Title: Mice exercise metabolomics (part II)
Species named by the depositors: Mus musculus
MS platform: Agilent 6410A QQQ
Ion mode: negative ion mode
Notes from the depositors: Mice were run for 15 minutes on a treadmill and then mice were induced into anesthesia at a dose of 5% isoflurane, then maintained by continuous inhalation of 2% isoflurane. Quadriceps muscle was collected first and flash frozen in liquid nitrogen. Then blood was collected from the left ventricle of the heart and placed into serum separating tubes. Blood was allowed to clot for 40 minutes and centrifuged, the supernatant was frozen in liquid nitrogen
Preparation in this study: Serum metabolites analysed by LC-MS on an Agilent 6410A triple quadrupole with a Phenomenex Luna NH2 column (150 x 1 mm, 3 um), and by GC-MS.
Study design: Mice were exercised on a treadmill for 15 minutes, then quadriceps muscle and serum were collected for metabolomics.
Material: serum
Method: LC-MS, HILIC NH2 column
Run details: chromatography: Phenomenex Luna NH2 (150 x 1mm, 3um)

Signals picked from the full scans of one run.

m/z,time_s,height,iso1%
157.125,1239,1.3e3,-
489.279,1239,1.1e3,-
505.275,1239,7.1e2,-
260.921,1240,9.8e2,-
461.271,1240,8.8e2,-
261.057,1240,6.6e2,-
259.925,1241,1.3e3,-
287.915,1242,2.1e3,-
372.974,1242,1.2e3,-
134.897,1242,8.0e2,-
214.917,1243,1.8e3,-
209.070,1243,7.4e2,-
194.910,1244,1.7e3,-
333.805,1244,7.4e2,-
221.846,1244,6.9e2,-
219.849,1245,1.2e3,-
290.909,1245,1.0e3,-
208.074,1245,7.4e2,-
195.816,1246,1.8e3,-
337.901,1246,1.6e3,-
176.050,1246,1.2e3,-
331.922,1246,8.6e2,-
259.819,1246,8.0e2,-
395.871,1247,1.0e3,-
212.936,1247,9.6e2,-
164.840,1247,6.6e2,-
289.915,1248,1.1e3,-
414.881,1248,6.7e2,-
283.268,1249,1.5e3,-
444.245,1249,7.7e2,-
211.939,1250,8.6e2,-
705.993,1250,6.7e2,-
433.294,1251,1.0e3,-
155.951,1251,9.8e2,-
461.278,1251,8.9e2,-
338.900,1252,1.4e3,-
314.909,1253,1.9e3,-
268.904,1253,9.2e2,-
635.359,1253,9.0e2,-
414.875,1253,8.2e2,-
248.978,1254,1.6e3,-
440.876,1254,1.4e3,-
289.910,1254,1.1e3,-
134.897,1254,9.7e2,-
426.024,1254,7.8e2,-
162.845,1255,1.5e3,-
442.869,1255,9.0e2,-
294.895,1255,7.0e2,-
195.813,1256,1.8e3,-
209.936,1256,1.7e3,-
208.071,1256,7.5e2,-
290.913,1257,1.0e3,-
184.988,1257,8.6e2,-
439.879,1257,7.7e2,-
249.042,1258,1.5e3,-
219.846,1258,8.0e2,-
331.919,1258,7.8e2,-
195.816,1259,1.7e3,-
143.111,1259,9.0e2,-
380.910,1259,8.7e2,-
116.965,1260,8.8e2,-
334.154,1260,8.4e2,-
477.270,1260,7.5e2,-
272.891,1261,1.6e3,-
503.278,1261,1.3e3,-
518.851,1261,9.7e2,-
209.940,1263,1.9e3,-
248.977,1263,1.3e3,-
276.935,1263,1.1e3,-
261.063,1263,9.7e2,-
285.108,1263,9.5e2,-
397.873,1263,8.5e2,-
197.814,1264,2.0e3,-
283.267,1264,1.5e3,-
261.058,1264,1.1e3,-
287.917,1265,2.2e3,-
194.911,1266,1.3e3,-
442.016,1266,1.1e3,-
398.867,1266,1.0e3,-
335.905,1267,1.7e3,-
162.841,1267,1.5e3,-
257.822,1267,1.4e3,-
198.958,1267,1.2e3,-
329.924,1267,7.3e2,-
212.933,1267,6.6e2,-
160.845,1268,1.8e3,-
477.263,1268,8.4e2,-
370.871,1269,9.2e2,-
290.908,1269,8.6e2,-
293.895,1269,7.6e2,-
233.063,1270,6.9e2,-
193.058,1270,6.7e2,-
214.917,1271,1.7e3,22
338.902,1271,1.4e3,-
156.947,1272,9.0e2,-
395.867,1272,7.6e2,-
283.266,1273,1.7e3,-
259.926,1273,1.3e3,-
276.933,1273,1.1e3,-
260.922,1273,9.6e2,-
274.887,1274,1.0e3,-
314.908,1275,2.1e3,-
337.898,1275,1.8e3,-
274.882,1275,1.0e3,-
219.848,1275,9.7e2,-
186.975,1275,7.5e2,-
198.955,1276,1.0e3,-
259.819,1276,7.7e2,-
209.936,1277,1.8e3,-
257.929,1277,1.8e3,-
157.125,1277,1.3e3,-
299.823,1278,1.2e3,-
372.971,1278,1.0e3,-
211.934,1278,8.7e2,-
171.141,1278,8.3e2,-
313.910,1279,1.4e3,-
285.103,1279,9.8e2,-
318.888,1279,9.7e2,-
155.948,1279,9.5e2,-
456.834,1279,8.0e2,-
272.887,1280,1.7e3,-
257.925,1280,1.7e3,-
289.913,1280,1.3e3,-
186.979,1280,7.3e2,-
176.048,1281,1.3e3,-
285.098,1281,8.6e2,-
398.868,1282,6.8e2,-
397.866,1283,1.2e3,-
294.893,1283,8.4e2,-
414.881,1283,8.2e2,-
338.898,1284,1.4e3,-
199.171,1284,6.6e2,-
311.912,1285,1.6e3,-
248.974,1285,1.4e3,-
198.957,1286,1.1e3,-
297.826,1288,1.7e3,-
332.920,1288,1.4e3,-
249.039,1288,1.3e3,-
274.882,1288,1.0e3,-
156.950,1288,9.1e2,-
290.908,1288,8.6e2,-
325.020,1288,8.3e2,-
116.963,1288,7.6e2,-
337.902,1289,1.9e3,-
440.876,1289,1.7e3,-
197.039,1289,7.6e2,-
475.843,1289,7.0e2,-
174.065,1290,7.6e2,-
174.958,1291,1.9e3,-
366.889,1291,1.5e3,-
208.074,1291,1.1e3,-
433.296,1291,7.6e2,-
439.877,1291,6.7e2,-
209.935,1292,1.6e3,-
365.889,1292,7.7e2,-
635.358,1292,7.0e2,-
257.819,1293,1.2e3,-
331.921,1293,9.2e2,-
395.870,1293,8.3e2,-
268.906,1293,8.1e2,-
534.811,1293,7.7e2,-
212.932,1293,7.2e2,-
195.811,1296,1.8e3,-
332.916,1296,1.1e3,-
299.820,1296,1.1e3,-
442.871,1296,8.8e2,-
177.043,1296,7.6e2,-
705.992,1297,7.3e2,-
475.843,1306,9.8e2,-
412.827,1306,6.7e2,-
380.907,1307,1.0e3,-
276.933,1307,9.4e2,-
433.295,1307,8.6e2,-
171.140,1307,8.0e2,-
272.886,1308,2.0e3,-
194.911,1308,1.7e3,-
414.876,1308,1.1e3,-
352.863,1308,1.1e3,-
372.975,1308,9.5e2,-
193.060,1308,8.7e2,-
350.862,1308,7.0e2,-
221.845,1308,6.8e2,-
186.980,1309,6.7e2,-
214.916,1310,1.6e3,-
521.006,1310,1.3e3,-
366.890,1310,1.1e3,-
578.815,1310,8.7e2,-
59.016,1310,7.2e2,-
705.993,1310,7.1e2,-
174.957,1311,1.8e3,-
259.922,1311,1.6e3,-
209.936,1311,1.6e3,-
311.915,1311,1.6e3,-
248.974,1311,1.5e3,-
196.907,1312,1.2e3,-
199.807,1312,1.1e3,-
331.919,1312,1.0e3,-
370.869,1314,9.6e2,-
197.809,1315,2.2e3,-
162.841,1315,1.5e3,-
